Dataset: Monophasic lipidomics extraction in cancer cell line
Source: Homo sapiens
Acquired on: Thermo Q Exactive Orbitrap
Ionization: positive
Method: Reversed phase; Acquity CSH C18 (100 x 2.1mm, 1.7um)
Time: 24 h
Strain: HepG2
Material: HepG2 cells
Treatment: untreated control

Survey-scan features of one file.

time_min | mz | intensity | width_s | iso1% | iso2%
10.38 | 881.6439 | 5.0e5 | 4 | 86 | -
10.38 | 813.0600 | 4.7e5 | 5 | 155 | -
10.38 | 832.6572 | 4.4e5 | 6 | 67 | -
10.38 | 941.6238 | 3.3e5 | 5 | 81 | -
10.38 | 949.6151 | 3.2e5 | 5 | - | -
10.38 | 795.6729 | 2.9e5 | 3 | - | -
10.39 | 475.3081 | 4.4e5 | 6 | - | -
10.39 | 582.5832 | 4.0e5 | 6 | 46 | -
10.39 | 871.7408 | 3.5e5 | 5 | - | -
10.39 | 813.1013 | 3.5e5 | 5 | - | -
10.39 | 990.6176 | 3.3e5 | 4 | 68 | -
10.40 | 928.7087 | 1.3e6 | 6 | 72 | 14
10.40 | 622.6133 | 3.8e5 | 6 | - | -
10.40 | 984.6751 | 3.3e5 | 6 | - | -
10.41 | 968.7005 | 5.5e6 | 6 | 57 | 20
10.41 | 1088.6627 | 6.9e5 | 6 | 65 | -
10.41 | 812.6151 | 5.6e5 | 7 | - | -
10.41 | 1002.7434 | 5.5e5 | 5 | 48 | -
10.41 | 714.6060 | 5.2e5 | 6 | 54 | -
10.41 | 819.6926 | 2.4e5 | 4 | - | -
10.42 | 838.6293 | 7.6e5 | 8 | 50 | -
10.42 | 1125.5637 | 5.7e5 | 7 | 56 | -
10.42 | 826.6300 | 4.0e5 | 5 | - | -
10.42 | 787.0773 | 3.4e5 | 5 | - | -
10.42 | 936.6050 | 3.2e5 | 10 | - | -
10.42 | 732.5904 | 2.8e5 | 7 | - | -
10.42 | 869.1396 | 2.6e5 | 5 | - | -
10.42 | 871.6246 | 2.5e5 | 5 | - | -
10.44 | 907.6284 | 3.5e6 | 6 | 53 | 21
10.44 | 1160.0032 | 3.0e6 | 4 | 77 | 32
10.44 | 929.6095 | 1.6e6 | 5 | 43 | 18
10.44 | 607.4706 | 1.3e6 | 5 | 36 | 12
10.44 | 630.6187 | 1.0e6 | 12 | 41 | -
10.44 | 1027.5873 | 8.2e5 | 6 | 63 | -
10.44 | 569.5141 | 7.9e5 | 5 | 38 | -
10.44 | 604.6044 | 7.0e5 | 7 | 38 | -
10.44 | 711.4544 | 6.5e5 | 5 | 52 | -
10.44 | 1147.5467 | 5.5e5 | 5 | 47 | -
10.44 | 338.3424 | 4.0e5 | 149 | - | -
10.44 | 1021.5728 | 4.0e5 | 6 | 76 | -
10.44 | 1177.2100 | 3.9e5 | 5 | 95 | 55
10.44 | 774.6021 | 3.9e5 | 10 | - | -
10.44 | 1049.5689 | 3.2e5 | 3 | - | -
10.44 | 1176.2083 | 3.1e5 | 7 | - | -
10.44 | 526.4325 | 2.9e5 | 194 | - | -
10.44 | 962.6253 | 2.6e5 | 4 | - | -
10.46 | 839.7003 | 2.3e6 | 6 | 58 | 18
10.46 | 874.6329 | 9.1e5 | 5 | 53 | 14
10.46 | 892.6776 | 8.5e5 | 5 | 58 | -
10.46 | 864.6388 | 6.4e5 | 8 | 53 | -
10.46 | 786.6395 | 4.4e5 | 6 | - | -
10.46 | 1119.5465 | 4.0e5 | 5 | 50 | -
10.46 | 1141.5276 | 3.0e5 | 4 | 60 | -
10.46 | 1181.0674 | 2.9e5 | 4 | 78 | 52
10.47 | 391.2849 | 3.3e6 | 240 | 26 | 4
10.47 | 990.7456 | 2.0e6 | 5 | 62 | 21
10.47 | 656.6178 | 5.5e5 | 5 | 40 | -
10.47 | 646.6139 | 5.4e5 | 6 | 39 | -
10.47 | 664.6228 | 4.4e5 | 6 | 51 | -
10.47 | 650.5732 | 4.1e5 | 7 | 45 | -
10.47 | 920.6375 | 2.9e5 | 8 | - | -
10.48 | 633.4861 | 5.1e6 | 6 | 42 | 12
10.48 | 808.6666 | 3.6e6 | 5 | - | -
10.48 | 595.5311 | 3.3e6 | 6 | 41 | 10
10.48 | 626.5721 | 8.8e5 | 6 | 43 | -
10.48 | 1012.7272 | 8.6e5 | 4 | 60 | -
10.48 | 968.6186 | 7.9e5 | 4 | 48 | 14
10.48 | 708.5888 | 6.3e5 | 5 | 49 | 22
10.48 | 653.5840 | 5.7e5 | 6 | - | -
10.48 | 829.4316 | 4.7e5 | 6 | 38 | -
10.48 | 300.1449 | 4.1e5 | 8 | - | -
10.48 | 1047.3670 | 2.6e5 | 5 | - | -
10.48 | 274.2744 | 2.6e5 | 9 | - | -
10.48 | 818.6057 | 2.5e5 | 3 | - | -
10.49 | 662.5725 | 3.7e6 | 6 | 45 | -
10.49 | 682.6354 | 1.5e6 | 8 | 48 | 13
10.49 | 654.6053 | 1.2e6 | 6 | 53 | -
10.49 | 688.5876 | 8.1e5 | 6 | 53 | -
10.49 | 857.4285 | 6.7e5 | 6 | 44 | -
10.49 | 742.6212 | 2.4e5 | 5 | 60 | -
10.50 | 737.4714 | 2.7e6 | 6 | 42 | 12
10.50 | 824.6172 | 2.6e6 | 5 | 57 | -
10.50 | 667.5281 | 1.0e6 | 6 | 43 | 13
10.50 | 927.4077 | 6.1e5 | 6 | 41 | -
10.50 | 846.5971 | 5.5e5 | 5 | 46 | -
10.50 | 696.6514 | 4.9e5 | 7 | 50 | -
10.50 | 668.6188 | 4.5e5 | 7 | 49 | -
10.50 | 820.6597 | 4.4e5 | 8 | 63 | -
10.50 | 756.5907 | 2.6e5 | 7 | 64 | -
10.50 | 955.4052 | 2.5e5 | 6 | 53 | -
10.51 | 964.7312 | 6.2e5 | 5 | 65 | 25
10.51 | 949.3908 | 4.9e5 | 7 | 46 | -
10.51 | 986.7119 | 3.5e5 | 5 | 63 | -
10.51 | 679.5998 | 3.2e5 | 4 | - | -
10.51 | 341.3055 | 2.5e5 | 8 | - | -
10.52 | 800.6618 | 2.9e6 | 5 | 49 | 15
10.52 | 798.6023 | 2.6e6 | 5 | 49 | -
10.52 | 822.6434 | 2.2e6 | 5 | 54 | -
10.52 | 621.5463 | 1.5e6 | 6 | 47 | 9
10.52 | 665.5834 | 1.4e6 | 5 | 22 | -
10.52 | 782.6515 | 9.4e5 | 5 | 64 | -
10.52 | 855.4474 | 2.9e5 | 7 | 45 | -
10.53 | 659.5016 | 3.0e6 | 7 | 43 | 13
10.53 | 868.6800 | 2.1e6 | 9 | 51 | 19
10.53 | 820.5831 | 5.7e5 | 4 | 46 | -
10.53 | 714.6050 | 5.2e5 | 5 | - | -
10.53 | 608.5997 | 5.0e5 | 5 | 45 | -
10.53 | 768.5916 | 3.7e5 | 5 | 60 | -
10.53 | 734.6054 | 3.1e5 | 5 | - | -
10.54 | 582.5835 | 1.3e6 | 5 | 39 | 8
10.54 | 708.6513 | 1.1e6 | 4 | 50 | 13
10.54 | 680.6206 | 9.5e5 | 6 | 45 | -
10.54 | 722.6671 | 3.8e5 | 5 | 56 | -
10.54 | 953.4251 | 3.5e5 | 6 | 45 | -
10.54 | 771.6388 | 3.4e5 | 5 | 43 | -
10.54 | 694.6359 | 3.0e5 | 6 | 60 | -
10.54 | 981.4240 | 2.5e5 | 5 | 43 | -
10.55 | 763.4875 | 2.4e6 | 6 | 43 | 12
10.55 | 666.6059 | 9.6e5 | 7 | 50 | -
10.55 | 1002.7471 | 7.4e5 | 5 | 63 | 21
10.55 | 883.4461 | 7.3e5 | 6 | 45 | 14
10.55 | 652.5883 | 5.1e5 | 7 | - | -
10.55 | 639.6769 | 4.4e5 | 4 | 49 | -
10.55 | 1024.7286 | 4.4e5 | 4 | 63 | 25
10.55 | 975.4067 | 4.1e5 | 5 | 44 | -
10.56 | 552.5728 | 1.3e6 | 4 | 42 | 10
10.56 | 1026.1950 | 9.1e5 | 4 | 93 | 88
10.59 | 1186.3121 | 2.6e5 | 4 | 91 | 70
10.60 | 1118.6722 | 3.7e5 | 5 | 63 | -
10.60 | 986.7521 | 3.1e5 | 5 | 67 | -
10.60 | 976.7308 | 2.2e6 | 5 | 62 | 20
10.60 | 998.7127 | 1.5e6 | 5 | 61 | 21
10.60 | 652.6252 | 4.5e5 | 5 | 48 | -
10.60 | 1146.3290 | 4.3e5 | 5 | 101 | 98
10.60 | 874.6706 | 3.0e5 | 5 | 60 | -
10.60 | 831.6672 | 2.9e5 | 7 | - | -
10.60 | 772.6687 | 2.5e5 | 5 | 44 | -
10.62 | 634.6148 | 5.7e5 | 6 | 48 | -
10.62 | 1086.3261 | 4.4e5 | 4 | 104 | 95
10.63 | 774.6025 | 2.8e6 | 7 | 46 | 13
10.63 | 849.6847 | 7.5e5 | 6 | 59 | 18
10.63 | 796.5846 | 7.3e5 | 6 | 50 | -
10.63 | 748.5866 | 4.2e5 | 5 | 45 | -
10.63 | 916.5430 | 2.4e5 | 6 | 48 | -
10.64 | 642.5805 | 1.3e6 | 5 | 49 | 11
10.64 | 974.7518 | 1.1e6 | 5 | 66 | -
10.64 | 996.7338 | 6.7e5 | 5 | 61 | -
10.64 | 947.6606 | 4.9e5 | 6 | 62 | -
10.65 | 707.7036 | 5.5e6 | 4 | 50 | 13
10.65 | 721.7193 | 2.0e6 | 4 | 52 | 16
10.65 | 679.7087 | 2.8e5 | 5 | 52 | -
10.65 | 982.7181 | 2.7e5 | 5 | - | -
10.65 | 698.6307 | 2.6e5 | 8 | 52 | -
10.66 | 800.6185 | 1.5e6 | 7 | 53 | 17
10.66 | 824.6529 | 1.1e6 | 5 | 54 | -
10.66 | 665.6929 | 8.3e5 | 5 | 46 | 11
10.66 | 664.6344 | 5.7e5 | 4 | 40 | -
10.66 | 628.5523 | 3.5e5 | 10 | - | -
10.66 | 822.5979 | 3.1e5 | 6 | 50 | -
10.66 | 961.7391 | 2.9e5 | 5 | 37 | -
10.66 | 782.6076 | 2.7e5 | 7 | 46 | -
10.66 | 724.7299 | 2.6e5 | 4 | - | -
10.67 | 832.6641 | 5.8e6 | 5 | 57 | 16
10.67 | 695.7035 | 4.0e6 | 5 | 47 | 12
10.67 | 616.5649 | 2.5e6 | 5 | 48 | 11
10.67 | 948.7359 | 2.4e6 | 5 | 55 | 18
10.67 | 837.6822 | 2.3e6 | 5 | 56 | 15
10.67 | 792.6704 | 2.1e6 | 5 | 54 | 19
10.67 | 638.6190 | 1.3e6 | 5 | 41 | 9
10.67 | 970.7174 | 1.2e6 | 5 | 57 | 21
10.67 | 698.2560 | 6.8e5 | 5 | 67 | 47
10.67 | 957.6425 | 6.1e5 | 5 | 52 | 13
10.67 | 952.6234 | 5.6e5 | 5 | 53 | -
10.67 | 667.6721 | 5.2e5 | 5 | 46 | -
10.67 | 1188.1596 | 4.9e5 | 3 | 81 | -
10.67 | 652.6372 | 4.5e5 | 3 | - | -
10.67 | 1153.5966 | 4.0e5 | 5 | 52 | -
10.67 | 848.6364 | 3.7e5 | 4 | 56 | -
10.67 | 823.6660 | 2.9e5 | 5 | - | -
10.67 | 1090.6768 | 2.7e5 | 5 | 68 | -
10.67 | 558.5620 | 2.6e5 | 4 | - | -
10.67 | 711.6981 | 2.6e5 | 5 | 42 | -
10.67 | 650.6090 | 2.4e5 | 5 | 39 | -
10.69 | 664.5888 | 2.2e6 | 9 | 49 | -
10.69 | 850.6327 | 1.3e6 | 5 | 56 | 21
10.69 | 935.6602 | 1.2e6 | 5 | 51 | 17
10.69 | 1056.2776 | 6.2e5 | 4 | 104 | 100
10.69 | 897.7876 | 5.0e5 | 4 | 60 | -
10.69 | 1055.6196 | 4.1e5 | 5 | 50 | -
10.69 | 1175.5787 | 3.9e5 | 5 | 39 | -
10.69 | 872.6116 | 2.6e5 | 5 | 65 | -
10.70 | 600.5570 | 5.9e5 | 6 | 41 | -
10.70 | 565.5204 | 3.0e5 | 6 | 35 | -
10.70 | 669.5443 | 5.8e5 | 19 | 45 | -
10.70 | 629.5537 | 3.2e5 | 10 | - | -
10.72 | 766.6564 | 3.1e6 | 4 | 50 | 15
10.72 | 871.7722 | 7.1e5 | 4 | 60 | 18
10.72 | 605.5130 | 3.5e5 | 7 | 45 | -
10.72 | 885.7882 | 3.3e5 | 4 | 61 | -
10.72 | 704.6678 | 2.6e5 | 4 | - | -
10.72 | 931.6269 | 2.5e5 | 5 | 47 | -
10.73 | 824.6175 | 3.1e6 | 5 | 49 | 17
10.73 | 668.5962 | 2.0e6 | 5 | 46 | 14
10.73 | 926.6082 | 7.4e5 | 4 | 51 | 16
10.73 | 690.6519 | 6.8e5 | 5 | 48 | -
10.73 | 909.6445 | 6.3e5 | 5 | 48 | 16
10.73 | 846.5963 | 6.2e5 | 5 | 52 | -
10.73 | 822.6262 | 4.9e5 | 4 | 46 | -
10.73 | 840.6913 | 3.6e5 | 5 | 38 | -
10.73 | 719.7038 | 2.8e5 | 5 | - | -
10.73 | 966.5591 | 2.7e5 | 5 | 46 | -
10.74 | 747.7355 | 2.8e6 | 5 | 56 | 16
10.74 | 1176.2125 | 9.3e5 | 5 | 115 | -
10.74 | 876.6856 | 7.1e5 | 6 | 58 | 17
10.74 | 986.7524 | 3.3e5 | 4 | 68 | -
10.74 | 652.6251 | 2.7e5 | 5 | - | -
10.75 | 830.6642 | 6.3e5 | 10 | 59 | -
10.76 | 947.6614 | 3.9e5 | 5 | - | -
10.77 | 602.5886 | 5.6e6 | 5 | 42 | -
10.77 | 721.7198 | 1.9e6 | 5 | 50 | 14
10.77 | 642.5810 | 1.3e6 | 5 | 45 | 12
10.77 | 849.6836 | 6.7e5 | 5 | - | -
10.78 | 707.7041 | 3.9e6 | 5 | 49 | 14
10.78 | 846.6743 | 2.0e6 | 5 | 56 | 18
10.78 | 850.6752 | 8.4e5 | 6 | 44 | 58
10.79 | 982.7181 | 2.4e6 | 5 | 64 | 21
10.79 | 1102.6774 | 5.8e5 | 4 | 55 | 19
10.79 | 894.6951 | 2.8e5 | 15 | 71 | 23
10.80 | 960.7365 | 4.0e6 | 4 | 59 | 21
10.80 | 1152.8008 | 3.5e5 | 4 | 78 | 29
10.80 | 1174.7823 | 2.7e5 | 5 | 63 | -
10.81 | 826.6693 | 1.8e6 | 6 | - | -
10.81 | 841.7197 | 2.8e5 | 6 | 57 | -
10.81 | 942.7244 | 2.7e5 | 4 | - | -
10.81 | 992.7616 | 2.7e5 | 5 | 73 | -
10.82 | 856.6804 | 7.9e5 | 6 | 50 | 18
10.83 | 823.6670 | 3.0e6 | 5 | 53 | 16
10.83 | 800.6558 | 1.6e6 | 6 | - | -
10.83 | 943.6263 | 8.4e5 | 4 | 55 | 17
10.83 | 1035.5875 | 2.8e5 | 4 | 59 | -
10.83 | 833.7106 | 2.5e5 | 5 | - | -
10.83 | 921.6450 | 1.9e6 | 5 | 52 | 17
10.83 | 1041.6044 | 6.7e5 | 5 | 56 | 16
10.83 | 1161.5636 | 6.0e5 | 5 | 54 | 17
10.83 | 1133.5647 | 2.4e5 | 5 | 58 | -
10.84 | 1139.5816 | 5.8e5 | 5 | 48 | 14
10.85 | 605.5131 | 3.8e5 | 5 | 39 | -
10.85 | 600.5579 | 3.2e5 | 5 | 46 | -
10.86 | 1116.2461 | 5.0e5 | 4 | 104 | -
10.86 | 862.6743 | 4.6e5 | 5 | 56 | 22
10.87 | 840.6921 | 6.2e5 | 5 | 50 | 12
10.87 | 832.6232 | 5.8e5 | 4 | 58 | 22
10.88 | 626.5736 | 1.2e6 | 6 | 45 | 9
10.88 | 631.5290 | 9.2e5 | 6 | 43 | 11
10.88 | 591.5365 | 3.3e5 | 8 | - | -
10.88 | 812.7238 | 2.5e5 | 11 | - | -
10.89 | 776.6551 | 1.1e6 | 6 | 52 | 15
10.89 | 790.7402 | 2.4e5 | 22 | - | -
10.91 | 814.6785 | 2.2e6 | 5 | 41 | 9
10.91 | 652.5895 | 9.1e5 | 7 | 47 | 10
10.91 | 657.5447 | 5.6e5 | 6 | 47 | -
10.91 | 690.6050 | 4.1e5 | 10 | 51 | -
10.92 | 782.6082 | 2.0e6 | 5 | 49 | 12
10.92 | 836.6601 | 1.7e6 | 5 | 50 | 15
10.92 | 608.5998 | 8.4e5 | 5 | 42 | -
10.92 | 796.6679 | 7.3e5 | 5 | 59 | -
10.92 | 804.5900 | 4.6e5 | 5 | 54 | -
10.92 | 824.7005 | 4.4e5 | 4 | 51 | -
10.92 | 812.6193 | 3.8e5 | 5 | 48 | -
10.93 | 829.7181 | 1.9e6 | 6 | 50 | 9
10.93 | 764.7989 | 1.7e6 | 6 | 56 | 15
10.93 | 677.6938 | 1.2e6 | 6 | 49 | 11
10.93 | 709.7201 | 1.1e6 | 5 | 54 | 14
10.93 | 778.8146 | 9.5e5 | 6 | 55 | 16
10.93 | 644.5970 | 6.3e5 | 4 | 37 | -
10.93 | 723.7357 | 5.5e5 | 4 | 46 | -
10.93 | 373.9122 | 3.7e5 | 117 | - | -
10.93 | 1016.7642 | 3.3e5 | 4 | 64 | 20
10.93 | 590.5890 | 2.8e5 | 5 | 45 | -
10.93 | 1038.7452 | 2.5e5 | 4 | 70 | -
10.94 | 996.3123 | 2.8e6 | 4 | 100 | 89
10.94 | 841.7178 | 9.0e5 | 8 | 54 | -
10.94 | 1176.2137 | 5.9e5 | 4 | 114 | -
10.94 | 831.6961 | 5.6e5 | 5 | 60 | -
10.96 | 812.6975 | 1.7e6 | 5 | 52 | -
10.96 | 683.7043 | 1.1e6 | 5 | 49 | 12
10.96 | 834.6778 | 6.6e5 | 5 | 57 | -
10.96 | 618.5813 | 5.9e5 | 5 | 49 | -
10.96 | 697.7200 | 5.5e5 | 5 | 49 | 11
10.96 | 593.6000 | 4.0e5 | 5 | 40 | -
10.97 | 798.6838 | 7.1e5 | 5 | 52 | -
10.97 | 680.7044 | 4.9e5 | 6 | 45 | 11
10.97 | 804.7063 | 3.9e5 | 5 | - | -
10.97 | 694.7201 | 2.8e5 | 6 | 44 | -
10.97 | 820.6659 | 2.5e5 | 5 | - | -
10.97 | 802.6698 | 1.7e6 | 6 | 46 | 13
10.97 | 878.7031 | 3.3e5 | 7 | 60 | 17
10.99 | 990.7479 | 5.1e6 | 5 | 63 | 22
10.99 | 1012.7295 | 4.0e6 | 5 | 63 | 22
10.99 | 852.6854 | 9.9e5 | 5 | 58 | -
10.99 | 1132.6889 | 9.5e5 | 5 | 62 | 21
10.99 | 972.7363 | 6.0e5 | 5 | 60 | -
11.00 | 786.6839 | 3.8e6 | 5 | 50 | 13
11.00 | 666.6411 | 3.4e6 | 5 | 47 | 11
11.00 | 808.6655 | 1.4e6 | 4 | 51 | -
11.00 | 688.6226 | 3.2e5 | 4 | 38 | -
11.00 | 753.7459 | 2.6e5 | 5 | 53 | -
11.02 | 648.6302 | 3.0e6 | 7 | 49 | 11
11.02 | 894.6956 | 5.6e5 | 5 | 54 | 18
11.02 | 392.9432 | 4.3e5 | 126 | - | -
11.03 | 721.7196 | 3.9e6 | 4 | 53 | 15
11.03 | 735.7353 | 2.4e6 | 4 | 56 | 15
11.03 | 822.6755 | 2.0e6 | 6 | 54 | -
11.03 | 640.6250 | 1.2e6 | 5 | 45 | 11
11.03 | 678.6474 | 2.5e5 | 5 | 45 | -
11.03 | 616.6039 | 6.0e6 | 5 | 48 | 10
11.03 | 859.2522 | 1.9e6 | 4 | 84 | 71
11.03 | 656.5963 | 1.6e6 | 5 | 45 | 11
11.05 | 622.7851 | 4.3e5 | 26 | - | -
11.05 | 966.2279 | 3.4e5 | 4 | 83 | 75
11.05 | 732.5912 | 2.8e5 | 5 | 51 | -
11.06 | 824.7014 | 5.1e5 | 4 | 54 | 12
11.06 | 962.7518 | 3.8e5 | 5 | 60 | 21
11.06 | 984.7334 | 2.5e5 | 5 | 57 | -
11.07 | 664.6250 | 2.8e6 | 5 | 46 | -
11.07 | 646.6143 | 1.6e6 | 5 | 42 | -
11.07 | 829.7188 | 1.3e6 | 6 | 56 | -
11.07 | 686.6069 | 4.2e5 | 5 | 46 | -
11.07 | 670.7813 | 3.8e5 | 29 | - | -
11.07 | 868.6800 | 3.2e5 | 5 | 49 | -
11.07 | 698.7804 | 3.1e5 | 22 | - | -
11.07 | 590.5884 | 4.0e6 | 4 | 44 | 9
11.07 | 695.7037 | 1.4e6 | 6 | 49 | -
11.07 | 630.5809 | 8.9e5 | 4 | 40 | -
11.07 | 709.7195 | 7.3e5 | 6 | 48 | 14
11.07 | 812.7253 | 3.0e5 | 11 | - | -
11.07 | 714.7460 | 2.9e5 | 29 | - | -
11.07 | 834.7071 | 2.5e5 | 11 | - | -
11.09 | 664.5893 | 2.5e6 | 5 | 48 | 12
11.09 | 669.5442 | 1.4e6 | 5 | 47 | 12
11.09 | 685.5178 | 2.8e5 | 4 | 41 | -
11.11 | 803.7023 | 5.6e6 | 5 | 50 | 14
11.11 | 820.6655 | 2.8e6 | 5 | 53 | -
11.11 | 780.6721 | 1.1e6 | 5 | 51 | 14
11.11 | 638.6098 | 6.5e5 | 5 | 50 | -
11.11 | 808.6235 | 5.7e5 | 5 | 54 | 12
11.11 | 620.5992 | 4.5e5 | 5 | 43 | -
11.11 | 758.6077 | 4.3e5 | 6 | 47 | -
11.11 | 838.6340 | 3.1e5 | 4 | 51 | 17
11.11 | 940.6247 | 2.7e5 | 5 | 56 | 25
11.11 | 1000.7684 | 2.6e5 | 5 | 63 | -
11.11 | 825.6824 | 2.4e5 | 4 | - | -
11.12 | 844.6799 | 2.5e6 | 10 | 51 | 16
11.12 | 660.6307 | 1.3e6 | 5 | 47 | 12
11.13 | 642.6199 | 2.8e5 | 6 | 53 | -
11.15 | 1160.3457 | 3.1e5 | 4 | 111 | 110
11.16 | 841.7170 | 5.9e6 | 5 | 57 | 16
11.16 | 818.6652 | 8.3e5 | 5 | 56 | -
11.16 | 863.6992 | 2.6e5 | 5 | 61 | 23
11.17 | 634.6147 | 5.9e6 | 4 | 45 | 12
11.17 | 996.7338 | 4.4e6 | 4 | 64 | 20
11.17 | 616.6040 | 1.8e6 | 4 | 46 | -
11.17 | 1116.6931 | 1.1e6 | 4 | 53 | 17
11.17 | 735.7354 | 7.8e5 | 4 | - | -
11.17 | 956.7405 | 5.0e5 | 4 | 61 | 22
11.17 | 656.5965 | 4.2e5 | 5 | 48 | -
11.18 | 870.6956 | 2.6e6 | 7 | 56 | 17
11.18 | 721.7196 | 1.7e6 | 5 | 52 | 15
11.20 | 837.6818 | 5.4e6 | 6 | 52 | 15
11.20 | 957.6417 | 1.2e6 | 6 | 56 | 16
11.20 | 1055.6193 | 1.2e6 | 6 | 59 | 15
11.20 | 1153.5963 | 1.0e6 | 6 | 53 | 15
11.20 | 1175.5781 | 9.0e5 | 6 | 58 | 17
11.20 | 896.7115 | 3.7e5 | 9 | 62 | 17
11.20 | 1169.5618 | 3.1e5 | 6 | 62 | 20
11.22 | 935.6601 | 3.8e6 | 6 | 57 | 16
11.22 | 1147.5794 | 4.5e5 | 6 | 51 | 18
11.23 | 853.6541 | 4.6e5 | 5 | 45 | -
11.23 | 1049.6018 | 4.0e5 | 6 | 57 | -
11.23 | 852.6476 | 3.8e5 | 5 | - | -
11.23 | 1077.5993 | 3.1e5 | 6 | 67 | -
11.24 | 619.5284 | 5.3e6 | 5 | 42 | 9
11.24 | 579.5357 | 2.4e6 | 5 | 41 | 9
11.24 | 313.2741 | 8.4e5 | 5 | 20 | -
11.24 | 739.4876 | 7.0e5 | 5 | 42 | 12
11.24 | 1130.2965 | 5.0e5 | 4 | 94 | 100
11.24 | 367.3211 | 3.2e5 | 5 | 31 | -
11.24 | 656.6203 | 2.8e5 | 5 | 50 | -
11.25 | 684.6509 | 8.0e5 | 5 | 49 | 13
11.25 | 341.3055 | 7.0e5 | 5 | 23 | -
11.25 | 635.5025 | 6.4e5 | 5 | 41 | 13
11.25 | 876.6483 | 4.5e5 | 5 | 56 | -
11.25 | 647.4599 | 3.9e5 | 6 | 46 | -
11.25 | 682.6359 | 3.6e5 | 6 | 45 | -
11.26 | 605.5517 | 3.1e6 | 5 | 42 | 10
11.26 | 765.5033 | 8.0e5 | 6 | 43 | 12
11.26 | 992.7627 | 4.7e5 | 4 | 63 | 23
11.26 | 1014.7441 | 3.6e5 | 4 | 54 | -
11.26 | 623.5620 | 2.8e5 | 6 | 37 | -
11.27 | 666.6045 | 5.2e6 | 5 | 47 | 13
